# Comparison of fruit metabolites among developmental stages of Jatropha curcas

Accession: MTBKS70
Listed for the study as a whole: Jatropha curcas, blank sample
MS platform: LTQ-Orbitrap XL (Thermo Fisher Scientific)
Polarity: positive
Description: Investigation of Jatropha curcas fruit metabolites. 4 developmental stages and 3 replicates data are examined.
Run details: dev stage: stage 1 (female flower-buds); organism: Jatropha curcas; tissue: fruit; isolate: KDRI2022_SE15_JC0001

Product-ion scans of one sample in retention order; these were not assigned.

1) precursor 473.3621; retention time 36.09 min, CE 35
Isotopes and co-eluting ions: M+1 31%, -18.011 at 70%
   mass/charge         RA (%)
=============================
      455.1784            100
      437.2837             39
      419.2574             18
      235.1494              7
      425.1525              6
      456.3059              6
      217.2311              6
      407.2238              5
      401.2982              4
      245.2237              4
      191.2035              3
      227.2079              3
      163.1646              2
      361.4216              2
      285.3122              2

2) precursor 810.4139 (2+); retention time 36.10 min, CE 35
   mass/charge         RA (%)
=============================
      736.6324            100
      680.0914             50
     1164.4495             21
      737.6100             18
      801.7562             15
      722.6395             13
      788.0309             13
     1165.4758             11
     1065.5090             10
      665.8637              9
      666.5478              8
     1221.4680              8
      680.9817              6
      793.0733              6
      723.5408              5
     1222.5847              4
      788.9163              4
      735.9883              4

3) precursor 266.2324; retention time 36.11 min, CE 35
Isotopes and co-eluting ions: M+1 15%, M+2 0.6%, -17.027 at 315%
   mass/charge         RA (%)
=============================
      249.0192            100
      247.2009              2

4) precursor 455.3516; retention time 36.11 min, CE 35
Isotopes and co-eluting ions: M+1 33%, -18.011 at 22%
   mass/charge         RA (%)
=============================
      437.2483            100
      419.3080             38
      259.2569             10
      425.4192             10
      407.3168              7
      401.3312              5
      379.3462              5
      213.1532              4
      241.2174              4
      271.2247              3
      253.2009              3
      377.4129              3
      243.2345              3
      217.2626              2
      283.2188              2
      281.2664              2
      389.3184              2
      301.1439              2

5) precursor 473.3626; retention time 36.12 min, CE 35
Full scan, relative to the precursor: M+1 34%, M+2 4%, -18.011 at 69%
   mass/charge         RA (%)
=============================
      455.1951            100
      437.2087             36
      419.2654             20
      235.2039              7
      425.2289              6
      407.2393              6
      217.1913              5
      456.2756              4
      191.1165              4
      401.2382              4
      379.2633              2
      203.1958              2

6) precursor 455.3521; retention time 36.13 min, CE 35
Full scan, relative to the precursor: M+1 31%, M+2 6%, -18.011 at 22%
   mass/charge         RA (%)
=============================
      437.2516            100
      419.2831             37
      379.2136             11
      425.2019              9
      407.2863              9
      259.1492              8
      401.3264              7
      438.4108              7
      283.1706              5
      241.2496              3
      271.3248              3
      253.1816              2
      377.3301              2
      299.2240              2
      361.3918              2
      420.3091              2
      213.1517              2
      245.1715              2

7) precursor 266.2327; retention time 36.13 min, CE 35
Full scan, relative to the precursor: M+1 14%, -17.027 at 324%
   mass/charge         RA (%)
=============================
      248.9908            100
      247.2910              2

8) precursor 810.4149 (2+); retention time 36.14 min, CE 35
   mass/charge         RA (%)
=============================
      736.3946            100
      737.0052             67
      801.9351             62
      679.8187             45
      680.4382             40
     1164.4539             30
      666.0394             22
      788.0828             21
     1221.4878             16
     1165.4872             16
      722.4125             15
     1065.4192             14
     1222.5223              8
      793.1190              7
      723.0186              7
      994.4254              7
     1066.4575              6
      727.7557              5

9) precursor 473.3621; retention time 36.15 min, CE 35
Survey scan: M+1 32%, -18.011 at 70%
   mass/charge         RA (%)
=============================
      455.2654            100
      437.3034             43
      419.3456             22
      235.1372              7
      407.2271              6
      217.0909              5
      425.3781              5
      191.1463              4
      245.2815              4
      401.3349              4
      379.2723              4
      456.2184              3
      203.1687              3
      193.1660              2
      389.2183              2

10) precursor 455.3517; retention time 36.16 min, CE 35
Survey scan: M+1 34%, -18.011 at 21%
   mass/charge         RA (%)
=============================
      437.2228            100
      419.2815             35
      379.2046             11
      425.2666             10
      438.2868              8
      407.2964              8
      259.1884              8
      401.3230              7
      283.1987              5
      271.1027              4
      241.1822              4
      245.2697              3
      253.1724              3
      420.3609              3
      213.2434              3
      217.1609              2
      265.1550              2
      413.3720              2

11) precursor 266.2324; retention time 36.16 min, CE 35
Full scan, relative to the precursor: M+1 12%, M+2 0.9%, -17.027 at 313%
   mass/charge         RA (%)
=============================
      249.0544            100

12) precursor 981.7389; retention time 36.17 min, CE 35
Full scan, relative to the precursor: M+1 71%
   mass/charge         RA (%)
=============================
      437.3340            100
      455.2122             89
      419.3178             62
      473.1765             49
      401.3257             12
      407.2465             11
      379.1749             11
      425.1844              9
      389.3929              8
      283.2434              8
      361.3215              5
      411.2294              4
      413.4382              4
      377.4459              3
      299.1582              3
      409.3241              2
      349.2869              2
      438.3553              2

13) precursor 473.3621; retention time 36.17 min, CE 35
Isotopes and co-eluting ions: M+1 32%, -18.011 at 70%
   mass/charge         RA (%)
=============================
      455.3188            100
      456.3545             37
      437.3310             31
      235.1226             27
      419.3843             24
      438.3814             17
      217.1225             16
      191.2244             14
      407.2982             12
      425.3318             12
      203.2187              9
      420.4144              8
      401.3628              7
      285.2464              7
      173.0461              7
      408.3590              6
      215.1193              6
      389.3196              5

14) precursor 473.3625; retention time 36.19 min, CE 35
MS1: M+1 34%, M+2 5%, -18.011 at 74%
   mass/charge         RA (%)
=============================
      455.1933            100
      437.3205             39
      419.3391             17
      235.0838              6
      407.2195              6
      425.2029              5
      217.1448              5
      401.4109              4
      191.1455              3
      245.2956              3
      203.2117              3
      427.3006              2
      379.2382              2
      456.2381              2
      227.1887              2

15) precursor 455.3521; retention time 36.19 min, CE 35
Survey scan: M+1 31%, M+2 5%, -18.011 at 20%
   mass/charge         RA (%)
=============================
      437.2417            100
      419.2519             39
      425.3168              9
      407.2578              8
      379.3280              8
      259.2125              8
      401.3528              7
      283.2140              6
      438.2904              6
      271.1882              4
      241.2215              3
      253.2850              3
      397.1007              3
      213.1424              3
      377.3846              3
      265.2770              2
      361.3002              2
      139.1571              2

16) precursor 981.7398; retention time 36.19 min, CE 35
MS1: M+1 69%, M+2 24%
   mass/charge         RA (%)
=============================
      455.1747            100
      437.2753             90
      419.3132             50
      473.1983             40
      401.3297             13
      379.2143             12
      407.3049             10
      389.2881              7
      425.2866              6
      361.2916              5
      438.3376              5
      456.3069              3
      474.2538              3
      420.4119              3
      411.4986              3
      299.1586              3
      377.3832              3
      413.4586              2

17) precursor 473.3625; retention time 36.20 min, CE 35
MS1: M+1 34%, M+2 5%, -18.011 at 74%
   mass/charge         RA (%)
=============================
      455.2135            100
      437.2815             35
      419.2935             16
      456.3032              9
      235.0838              9
      407.2460              7
      217.1725              6
      191.2044              5
      438.3713              4
      425.3982              4
      401.4121              3
      203.1061              3
      193.0826              3
      379.2452              3
      227.1857              2
      420.4460              2

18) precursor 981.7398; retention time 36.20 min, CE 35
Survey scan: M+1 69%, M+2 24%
   mass/charge         RA (%)
=============================
      455.1064            100
      437.2983             97
      419.3444             61
      456.1795             57
      438.4090             50
      473.1831             42
      474.2849             28
      420.3574             20
      379.2327             16
      407.4052             11
      401.4279             10
      380.3222              9
      389.4047              8
      408.4449              7
      402.3943              7
      390.3221              7
      283.2016              6
      426.1406              5

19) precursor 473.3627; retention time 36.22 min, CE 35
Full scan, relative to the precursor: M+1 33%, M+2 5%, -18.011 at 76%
   mass/charge         RA (%)
=============================
      455.2046            100
      437.2929             39
      419.3300             21
      454.5033              8
      235.0973              7
      407.2592              6
      401.3524              6
      425.2211              5
      217.1515              5
      191.1325              4
      456.2839              4
      203.1584              3
      245.2235              3
      379.2553              3
      285.3385              2
      389.2848              2
      267.2206              2

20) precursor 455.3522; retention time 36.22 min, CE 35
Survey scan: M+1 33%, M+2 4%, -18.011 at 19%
   mass/charge         RA (%)
=============================
      437.2643            100
      419.3109             39
      425.1939             11
      379.1952             11
      259.1566              8
      407.3098              7
      438.3896              7
      401.3737              6
      283.2936              4
      271.2059              4
      241.2671              4
      213.1816              3
      377.3424              2
      245.2307              2
      253.2634              2
      420.3230              2
      389.2577              2
      397.2192              2

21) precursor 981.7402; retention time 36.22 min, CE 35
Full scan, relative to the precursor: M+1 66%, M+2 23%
   mass/charge         RA (%)
=============================
      437.3148            100
      455.2126             96
      419.3182             59
      473.1926             41
      401.2428             13
      379.3869             12
      389.4279              9
      407.3093              9
      283.2977              8
      438.3925              6
      454.5551              6
      456.2566              5
      413.4614              4
      425.0845              4
      361.3954              4
      472.4380              3
      393.4398              3
      377.3263              3

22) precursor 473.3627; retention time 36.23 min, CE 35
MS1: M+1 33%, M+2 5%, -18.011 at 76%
   mass/charge         RA (%)
=============================
      455.3264            100
      437.2724             42
      419.2795             20
      454.6954             17
      235.1111             12
      456.3286             11
      425.2041              8
      407.2914              7
      191.1624              7
      217.2211              6
      438.3070              5
      420.3353              4
      389.3535              3
      401.3438              3
      209.1823              3
      245.2858              3
      227.2348              2
      427.3410              2

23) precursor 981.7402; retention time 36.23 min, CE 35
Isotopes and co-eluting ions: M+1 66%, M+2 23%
   mass/charge         RA (%)
=============================
      437.2570            100
      455.1649             98
      456.2577             65
      438.3062             56
      419.2892             51
      473.2618             38
      420.3453             33
      474.2316             22
      401.3707             16
      379.2629             15
      407.2101             14
      425.1188              9
      380.0269              7
      402.3472              7
      408.3770              6
      283.1492              6
      964.1298              6
      393.3381              5

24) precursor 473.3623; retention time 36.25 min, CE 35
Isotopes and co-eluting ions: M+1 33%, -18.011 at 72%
   mass/charge         RA (%)
=============================
      455.2664            100
      437.2420             44
      419.3156             17
      407.3161              7
      235.1371              7
      425.2013              6
      217.2194              6
      191.1503              5
      401.3477              4
      456.3287              4
      245.3038              3
      203.2384              3
      427.3258              3
      379.3157              2
      361.3443              2
      389.2720              2
      227.1613              2
      285.2954              2

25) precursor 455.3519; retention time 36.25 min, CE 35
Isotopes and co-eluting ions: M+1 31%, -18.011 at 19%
   mass/charge         RA (%)
=============================
      437.2854            100
      419.3112             37
      407.2938             11
      379.2346             10
      425.2409              9
      259.1494              8
      401.3175              6
      438.2616              5
      283.2022              5
      241.1244              3
      299.3663              3
      271.3091              3
      253.2571              3
      213.1657              3
      389.3015              2
      377.3121              2
      397.2619              2
      413.3899              2

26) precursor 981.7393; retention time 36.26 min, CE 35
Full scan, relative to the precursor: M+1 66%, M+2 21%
   mass/charge         RA (%)
=============================
      455.1624            100
      437.2559             91
      419.3539             55
      473.2717             37
      401.4424             13
      379.3239             12
      407.3566             10
      389.2757              7
      425.3071              7
      472.6648              7
      283.2028              6
      361.1851              6
      438.3306              4
      456.2983              4
      377.4196              3
      413.2452              3
      393.4003              3
      409.2494              3

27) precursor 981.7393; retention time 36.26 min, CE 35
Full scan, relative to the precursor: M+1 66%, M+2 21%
   mass/charge         RA (%)
=============================
      437.3144            100
      455.2789             78
      438.3101             57
      419.2906             54
      456.2676             50
      473.1494             42
      420.4235             27
      379.2353             22
      474.0092             14
      401.3936             12
      407.2488             10
      963.8091              9
      283.2495              9
      360.9078              9
      425.2477              8
      389.3818              7
      380.2465              7
      377.0853              6

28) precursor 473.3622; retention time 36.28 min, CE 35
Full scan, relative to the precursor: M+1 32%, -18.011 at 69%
   mass/charge         RA (%)
=============================
      455.2663            100
      437.3347             45
      419.2982             22
      235.1922              9
      407.2978              8
      425.1238              7
      217.2115              6
      191.1433              5
      456.2854              5
      401.3603              5
      245.2162              3
      389.3011              3
      379.2025              3
      427.2956              2
      227.2150              2
      265.1533              2
      285.3029              2

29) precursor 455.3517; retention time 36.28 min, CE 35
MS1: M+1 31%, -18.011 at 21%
   mass/charge         RA (%)
=============================
      437.2526            100
      419.2560             41
      379.2302             12
      425.1871             10
      407.2891             10
      259.2632              9
      401.3518              7
      283.2605              7
      438.2416              6
      271.2842              5
      213.2195              4
      253.1507              4
      299.1465              3
      420.4080              3
      241.1985              3
      217.2706              2
      243.1731              2
      159.1820              2

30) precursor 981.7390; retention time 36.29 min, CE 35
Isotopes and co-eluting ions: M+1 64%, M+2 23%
   mass/charge         RA (%)
=============================
      455.1910            100
      437.3050             84
      419.2996             57
      473.1531             43
      379.1987             15
      401.3380              9
      283.3532              9
      438.2595              9
      389.3400              8
      407.3850              8
      425.2019              5
      413.3859              5
      420.3032              5
      393.4343              5
      361.2123              4
      456.1502              4
      309.2836              3
      299.1812              2

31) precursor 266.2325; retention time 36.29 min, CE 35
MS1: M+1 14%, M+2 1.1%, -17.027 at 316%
   mass/charge         RA (%)
=============================
      249.0253            100

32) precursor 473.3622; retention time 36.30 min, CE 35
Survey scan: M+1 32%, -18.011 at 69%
   mass/charge         RA (%)
=============================
      456.3227            100
      455.4078             54
      438.4473             29
      437.4570             26
      235.0522             21
      191.2003             20
      420.3628             19
      419.3845             18
      217.2166             13
      408.4372             12
      236.1317             12
      402.3572              9
      426.3949              8
      407.3367              8
      192.1359              8
      285.2206              7
      425.3437              7
      390.4128              7

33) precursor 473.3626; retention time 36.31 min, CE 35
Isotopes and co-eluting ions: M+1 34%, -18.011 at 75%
   mass/charge         RA (%)
=============================
      455.2175            100
      437.3586             34
      419.2798             17
      235.0869              7
      407.3012              6
      217.1501              5
      191.0945              5
      425.3395              4
      401.3370              3
      436.7072              3
      456.3776              3
      203.1757              3
      389.4068              2
      245.2723              2
      379.4288              2
      285.3073              2

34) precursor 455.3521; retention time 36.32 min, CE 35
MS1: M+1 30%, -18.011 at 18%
   mass/charge         RA (%)
=============================
      437.2503            100
      419.2932             36
      379.1599             11
      425.1936             10
      407.1284              9
      259.1196              8
      438.3761              7
      401.2794              7
      283.2219              6
      271.2230              4
      241.2957              4
      420.4102              4
      253.2209              4
      217.1664              3
      245.1973              3
      213.1257              3
      299.2877              3
      413.4421              2

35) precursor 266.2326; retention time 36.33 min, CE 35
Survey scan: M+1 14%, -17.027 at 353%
   mass/charge         RA (%)
=============================
      248.9985            100
      247.1596              3

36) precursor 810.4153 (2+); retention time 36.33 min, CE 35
   mass/charge         RA (%)
=============================
      736.3898            100
      737.0538             70
      679.7698             54
      801.7905             50
      680.4614             46
     1164.4308             35
      666.0182             27
      788.0833             23
     1165.5327             22
      722.6220             21
      802.5922             19
     1065.4585             18
     1221.5027             14
     1222.5198             11
     1066.5430              9
      793.1594              7
     1166.5616              5
      793.9813              5

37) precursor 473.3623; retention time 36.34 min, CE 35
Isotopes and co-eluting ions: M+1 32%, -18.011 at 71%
   mass/charge         RA (%)
=============================
      455.2602            100
      437.2735             45
      419.3470             20
      235.1658              8
      456.5174              6
      217.1290              6
      407.2202              6
      401.3810              6
      191.1730              5
      425.4135              5
      203.1037              4
      245.3020              3
      379.2584              3
      438.3467              3
      201.1776              2
      387.2042              2

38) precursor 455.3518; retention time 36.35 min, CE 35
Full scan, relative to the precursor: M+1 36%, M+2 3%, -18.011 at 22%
   mass/charge         RA (%)
=============================
      437.2648            100
      419.3253             38
      379.2328             11
      259.1982              9
      407.2287              8
      425.2759              8
      401.3441              7
      283.1706              5
      438.3086              5
      241.1827              3
      271.2171              3
      213.2308              3
      361.1942              3
      377.3892              3
      420.3327              2
      253.2737              2
      397.2914              2
      243.2310              2

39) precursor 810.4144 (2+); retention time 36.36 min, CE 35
   mass/charge         RA (%)
=============================
      736.5665            100
      680.0481             54
      737.5123             23
     1164.5334             18
      801.8435             15
      788.0268             15
      666.0239             13
      722.6601             12
     1165.4707             12
      793.4201             10
     1065.4431             10
      680.8859              9
     1221.4579              8
     1222.4824              5
     1066.4434              5
      727.6119              5
      667.0698              5
      789.0269              4

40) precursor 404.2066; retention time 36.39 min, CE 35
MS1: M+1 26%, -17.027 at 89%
   mass/charge         RA (%)
=============================
      386.9747            100
      386.2667             14

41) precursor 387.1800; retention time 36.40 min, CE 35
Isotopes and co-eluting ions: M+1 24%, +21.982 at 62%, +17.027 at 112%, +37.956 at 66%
   mass/charge         RA (%)
=============================
      281.0477            100
      262.9777             60
      119.0477             35
      126.9762             33
      265.1836             33
      233.1081             18
      369.2380             18
      245.1241             13
      144.9899             12
      137.0467             10
      203.0862              6
      214.7892              4
      223.1796              3
      135.0969              3
      185.1503              3
      173.2163              2

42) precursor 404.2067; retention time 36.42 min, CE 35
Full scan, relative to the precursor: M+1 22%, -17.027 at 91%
   mass/charge         RA (%)
=============================
      387.0525            100
      386.3019             19

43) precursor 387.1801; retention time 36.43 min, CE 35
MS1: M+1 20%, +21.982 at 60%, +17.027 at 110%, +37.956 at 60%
   mass/charge         RA (%)
=============================
      281.1308            100
      263.0451             57
      127.0464             45
      265.1212             36
      119.0706             34
      232.9698             19
      245.0501             16
      369.0837             15
      145.0494             15
      137.0746              7
      203.0277              7
      135.0739              3
      157.1930              3
      173.1007              3
      223.2166              2

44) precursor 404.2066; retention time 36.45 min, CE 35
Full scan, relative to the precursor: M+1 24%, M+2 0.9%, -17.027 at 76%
   mass/charge         RA (%)
=============================
      387.1005            100
      386.2858             14

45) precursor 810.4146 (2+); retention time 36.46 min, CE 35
   mass/charge         RA (%)
=============================
      736.6779            100
      801.8405             36
      679.7720             33
      680.5032             26
     1164.4314             19
      722.6483             16
     1165.4971             13
      787.8834             11
     1221.5168             10
      665.8217              9
     1065.4185              9
      788.5177              9
      802.4946              8
      666.5499              8
      994.3991              6
      793.6183              5
      736.0064              4
     1222.5369              4

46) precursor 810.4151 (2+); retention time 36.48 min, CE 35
   mass/charge         RA (%)
=============================
      736.3558            100
      737.0622             92
      680.0885             83
     1164.4646             31
      788.1055             25
      666.0634             22
      802.0102             20
     1165.4863             19
      681.0781             18
      723.1636             17
     1065.4834             15
     1221.5723             13
      793.0944             12
      737.9108             11
      722.3145             11
     1222.5349              8
      801.3322              7
     1166.5194              6

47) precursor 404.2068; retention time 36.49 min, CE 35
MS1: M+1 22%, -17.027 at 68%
   mass/charge         RA (%)
=============================
      387.0276            100
      386.4053             16
      385.3816              2
      363.1581              2

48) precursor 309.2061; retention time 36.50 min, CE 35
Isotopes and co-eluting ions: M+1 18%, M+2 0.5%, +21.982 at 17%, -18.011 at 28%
   mass/charge         RA (%)
=============================
      291.2471            100

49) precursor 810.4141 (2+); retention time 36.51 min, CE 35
   mass/charge         RA (%)
=============================
      737.0850            100
      736.3111             84
      680.0055             70
     1164.4008             30
      801.7150             26
      666.0522             21
      680.9957             21
     1165.5631             17
      722.5917             17
     1065.3882             16
      788.5184             13
      787.8401             12
      793.2521             11
     1221.4359              9
     1066.4668              9
     1222.6123              7
      802.4896              7
      666.9899              6

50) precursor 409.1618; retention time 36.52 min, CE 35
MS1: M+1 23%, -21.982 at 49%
   mass/charge         RA (%)
=============================
      169.0208            100
      289.1069             56
      390.4185             29
      391.2657             17
      341.8966             12
      389.2029             11
      335.2443              9
      337.1304              9
      309.2521              8
      290.1276              7
      295.1220              6
      333.2229              5
      244.9752              5
      373.1784              5
      170.0865              5
      379.0527              4
      380.2374              4
      229.0480              4

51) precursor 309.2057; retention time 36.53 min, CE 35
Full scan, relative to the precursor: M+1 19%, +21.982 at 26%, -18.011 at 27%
   mass/charge         RA (%)
=============================
      291.2065            100
      281.1078              2

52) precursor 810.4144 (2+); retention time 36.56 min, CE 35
   mass/charge         RA (%)
=============================
      737.0704            100
      736.3389             92
      680.0547             81
      801.7521             47
     1164.4816             32
      666.0624             20
      788.5545             19
      681.0897             18
     1165.4891             18
      787.7906             14
      802.6058             13
      738.0331             12
     1221.4635             12
     1065.5182             11
      723.1218             11
      722.3360             11
     1166.5420              9
     1222.4683              9

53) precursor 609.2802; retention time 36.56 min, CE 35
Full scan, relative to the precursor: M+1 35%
   mass/charge         RA (%)
=============================
      449.2157            100
      398.2803             93
      448.2382             65
      397.2668             58
      578.3581             35
      195.1314             16
      366.2173             12
      437.2076             12
      369.3240             10
      436.2288             10
      236.1487              8
      368.1961              7
      577.2656              6
      365.2258              6
      196.1029              5
      593.1889              5
      592.2970              4
      237.2329              3

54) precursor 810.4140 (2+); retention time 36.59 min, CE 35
   mass/charge         RA (%)
=============================
      736.3663            100
      737.0560             92
      680.0683             82
      802.0718             48
     1164.4658             29
     1165.5327             20
      681.0983             18
      722.6320             17
      787.8505             16
      788.5668             15
      666.6146             15
     1065.4044             13
     1221.4858             13
      738.0979             12
      665.8245             11
     1166.5165              7
     1066.4849              7
     1222.5542              7

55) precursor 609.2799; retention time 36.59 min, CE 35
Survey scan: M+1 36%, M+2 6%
   mass/charge         RA (%)
=============================
      398.2727            100
      449.1957             98
      448.2336             74
      397.2267             67
      578.2757             31
      195.0807             18
      437.2242             14
      366.2255             13
      436.1620             11
      369.2374             11
      365.2490             10
      368.2247             10
      236.1232              9
      577.2267              8
      196.1333              7
      592.1532              5
      593.3218              4
      337.2015              4

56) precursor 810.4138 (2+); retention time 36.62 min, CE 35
   mass/charge         RA (%)
=============================
      736.5743            100
      680.0691             47
      801.8287             24
      737.5435             21
     1164.4598             17
      788.0922             12
     1165.5122             11
      681.0246             11
      666.0002             10
      722.5862             10
     1065.4363              9
      802.5344              6
     1221.4636              6
      994.3528              5
     1222.4916              4
      793.5212              4
     1166.5397              4
      788.9803              4

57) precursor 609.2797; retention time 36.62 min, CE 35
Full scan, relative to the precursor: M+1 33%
   mass/charge         RA (%)
=============================
      449.3599            100
      398.2681            100
      448.2042             89
      397.2582             84
      578.2838             29
      195.1037             20
      366.2729             15
      436.2772             12
      365.2291             12
      577.4410             12
      437.1564             12
      369.2706             11
      368.1846             10
      236.1330              9
      196.1517              6
      592.3338              5
      237.2375              4
      337.1641              3

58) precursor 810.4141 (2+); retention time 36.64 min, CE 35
   mass/charge         RA (%)
=============================
      736.5925            100
      680.4892             31
      679.8247             26
     1164.4851             19
      737.5725             16
      801.8557             16
     1165.4866             13
      722.6639             12
      788.6321             10
      787.7909              9
      665.8957              8
     1065.4939              8
     1221.4834              7
      666.5022              6
      793.2125              6
      727.7632              5
     1222.5618              4
     1066.4729              4

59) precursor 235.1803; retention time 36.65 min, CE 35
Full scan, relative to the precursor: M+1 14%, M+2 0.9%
   mass/charge         RA (%)
=============================
       86.0474            100
      166.0866              9
       87.0059              6

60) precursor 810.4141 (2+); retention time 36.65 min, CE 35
   mass/charge         RA (%)
=============================
      736.6111            100
      680.1651             53
      801.9375             31
      788.0690             21
      737.6254             20
     1164.4922             18
      666.0458             11
      722.5541             10
     1165.4563             10
     1065.4871              8
     1221.5293              7
      794.1378              5
      994.4537              5
     1066.4851              5
      681.4144              4
      723.4365              4
      793.2558              4
     1166.4341              4

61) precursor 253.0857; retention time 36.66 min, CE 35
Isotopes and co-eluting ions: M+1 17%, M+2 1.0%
   mass/charge         RA (%)
=============================
      151.0497            100
      238.1160             20
      129.0849             13
      225.1703              9
      152.0382              4
      179.1106              4
      103.1350              4
      167.1201              4
      235.0633              3
      197.2461              3
      169.1139              3
      211.2077              2
      185.1485              2

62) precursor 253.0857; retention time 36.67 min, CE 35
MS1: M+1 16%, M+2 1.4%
   mass/charge         RA (%)
=============================
      151.1075            100
      238.1669             15
      128.9858             14
      225.1759              9
      152.1439              8
      103.0696              5
      167.1717              4
      197.0923              4
      179.2058              4
      235.0926              3
      169.1163              3
      211.0704              3
      207.0707              2
       95.0881              2
      239.1883              2

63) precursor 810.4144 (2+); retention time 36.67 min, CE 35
   mass/charge         RA (%)
=============================
      736.3182            100
      737.0637            100
      680.0670             89
     1164.4868             33
      666.0898             26
     1165.4850             21
      801.7714             18
      788.5811             16
      723.1249             14
     1065.4448             14
      787.8498             14
     1221.5326             13
      680.9257             13
      722.4017             11
      737.9424             11
     1066.4740             10
     1222.4907             10
      793.5582              9

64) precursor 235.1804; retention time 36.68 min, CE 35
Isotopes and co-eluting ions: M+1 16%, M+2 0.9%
   mass/charge         RA (%)
=============================
       86.0362            100
      166.1136              8

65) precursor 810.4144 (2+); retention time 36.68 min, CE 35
   mass/charge         RA (%)
=============================
      737.0313            100
      736.3502             61
      801.8407             54
      680.5649             52
      679.8138             36
      802.5063             33
     1164.4362             27
     1165.5391             21
      788.6238             17
      722.6494             17
      666.5777             13
      787.9175             11
     1065.4939             11
      665.8851             11
     1222.5359              9
     1221.5269              9
      793.7271              7
     1066.4248              7

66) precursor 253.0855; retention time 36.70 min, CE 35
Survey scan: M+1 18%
   mass/charge         RA (%)
=============================
      151.0256            100
      238.0387             17
      129.0615             11
      225.1680              9
      152.1058              9
      197.1194              5
      239.0427              5
      178.9717              3
      167.1221              3
      185.0963              2
      235.1644              2
      123.1305              2

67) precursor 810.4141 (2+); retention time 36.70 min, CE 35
   mass/charge         RA (%)
=============================
      736.3287            100
      680.0892             85
      736.9548             71
      737.6762             36
     1164.5068             31
      801.9257             26
     1165.5659             23
      681.1335             21
      723.0554             18
     1221.5115             16
      666.4958             16
      788.4635             14
     1065.5819             12
      787.8297             12
      722.3228             12
      793.1905             10
      665.8663              9
     1066.4821              9

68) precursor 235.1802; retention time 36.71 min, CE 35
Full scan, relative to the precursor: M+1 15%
   mass/charge         RA (%)
=============================
       86.0529            100
      166.1010              8

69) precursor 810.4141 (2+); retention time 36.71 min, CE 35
   mass/charge         RA (%)
=============================
      737.0235            100
      680.2169             52
      802.5086             45
      736.3974             24
     1165.5405             24
      801.8019             17
      666.2068             16
      788.5609             15
      722.8295             13
     1164.4648             12
      681.0383             11
     1222.5427             11
     1066.4451              8
      737.9446              6
     1166.5610              6
     1221.4977              5
      794.1181              5
      666.9838              5

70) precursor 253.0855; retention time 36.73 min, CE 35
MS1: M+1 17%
   mass/charge         RA (%)
=============================
      150.9820            100
      238.0836             16
      129.1062             14
      152.0660              9
      225.0600              7
      197.1487              4
      179.0643              3
      185.1604              3
      167.1325              3
      169.1007              2
      239.1050              2
      182.1870              2
      103.1082              2

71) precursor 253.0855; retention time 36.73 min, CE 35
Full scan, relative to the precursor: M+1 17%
   mass/charge         RA (%)
=============================
      151.0418            100
      238.1062             18
      129.0300             13
      152.1524             11
      225.1412              8
      197.1977              5
      103.1401              5
      167.1554              2
      179.1172              2
      185.1072              2

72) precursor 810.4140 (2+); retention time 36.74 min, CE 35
   mass/charge         RA (%)
=============================
      736.5836            100
      680.0824             52
     1164.4316             20
      737.5975             17
      666.0991             14
      722.6148             14
      801.8373             13
     1165.5049             13
      681.0627             11
      788.4604              7
     1221.5642              7
      787.7836              7
     1065.4388              6
     1066.5215              6
     1222.5065              5
      793.0154              5
     1166.4894              4
      994.4487              4

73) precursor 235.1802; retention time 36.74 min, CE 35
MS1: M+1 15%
   mass/charge         RA (%)
=============================
       86.0564            100
      166.1611             68
       87.0454             49
      151.0300              9

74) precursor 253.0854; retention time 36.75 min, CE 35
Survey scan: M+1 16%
   mass/charge         RA (%)
=============================
      151.0252            100
      238.1219             16
      129.1103             14
      152.1093              8
      225.0373              6
      103.1027              5
      167.1650              4
      197.0722              3
      179.1119              3
      239.0803              3
      169.0891              2
